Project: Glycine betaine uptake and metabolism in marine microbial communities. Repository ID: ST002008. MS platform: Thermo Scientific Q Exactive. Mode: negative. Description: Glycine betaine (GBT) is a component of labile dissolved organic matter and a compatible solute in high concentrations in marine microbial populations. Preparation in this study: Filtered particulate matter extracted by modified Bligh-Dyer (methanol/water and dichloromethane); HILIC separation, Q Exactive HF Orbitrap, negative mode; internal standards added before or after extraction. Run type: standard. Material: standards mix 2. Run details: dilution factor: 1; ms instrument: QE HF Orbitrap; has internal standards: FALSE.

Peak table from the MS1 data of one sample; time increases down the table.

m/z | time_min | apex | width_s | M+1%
184.967 | 20.64 | 1.4e5 | 16 | -
60.974 | 20.66 | 2.0e5 | 13 | -
262.908 | 20.66 | 9.5e4 | 7 | -
60.870 | 20.67 | 5.4e5 | 8 | -
101.035 | 20.67 | 1.1e5 | 11 | -
214.080 | 20.69 | 1.3e5 | 12 | -
150.066 | 20.71 | 5.9e5 | 22 | -
134.071 | 20.71 | 2.6e5 | 19 | -
188.939 | 20.71 | 2.5e5 | 59 | -
123.019 | 20.71 | 2.4e5 | 30 | -
191.057 | 20.71 | 1.8e5 | 21 | -
108.056 | 20.71 | 1.7e5 | 17 | -
286.923 | 20.71 | 1.5e5 | 20 | -
174.067 | 20.71 | 1.4e5 | 16 | -
375.883 | 20.71 | 1.1e5 | 8 | -
294.904 | 20.72 | 2.5e5 | 53 | -
154.972 | 20.72 | 1.4e5 | 19 | -
115.003 | 20.72 | 9.2e4 | 5 | -
150.030 | 20.74 | 2.1e5 | 11 | -
72.008 | 20.74 | 1.9e5 | 30 | -
110.043 | 20.74 | 1.7e5 | 9 | -
185.083 | 20.74 | 1.4e5 | 11 | -
200.057 | 20.74 | 1.2e5 | 9 | -
112.039 | 20.74 | 1.0e5 | 9 | -
76.003 | 20.75 | 2.0e5 | 9 | -
222.915 | 20.75 | 1.3e5 | 13 | -
215.074 | 20.75 | 1.3e5 | 21 | -
164.046 | 20.77 | 2.4e5 | 26 | -
94.029 | 20.77 | 1.9e5 | 37 | -
193.073 | 20.77 | 1.8e5 | 29 | -
188.057 | 20.77 | 1.6e5 | 20 | -
303.903 | 20.77 | 1.6e5 | 11 | -
133.051 | 20.78 | 6.8e5 | 12 | -
108.019 | 20.78 | 6.4e5 | 8 | -
118.040 | 20.78 | 6.3e5 | 19 | -
150.066 | 20.78 | 6.1e5 | 6 | -
171.067 | 20.78 | 6.0e5 | 21 | -
159.067 | 20.78 | 5.8e5 | 10 | -
125.035 | 20.78 | 5.7e5 | 8 | -
175.062 | 20.78 | 5.6e5 | 12 | -
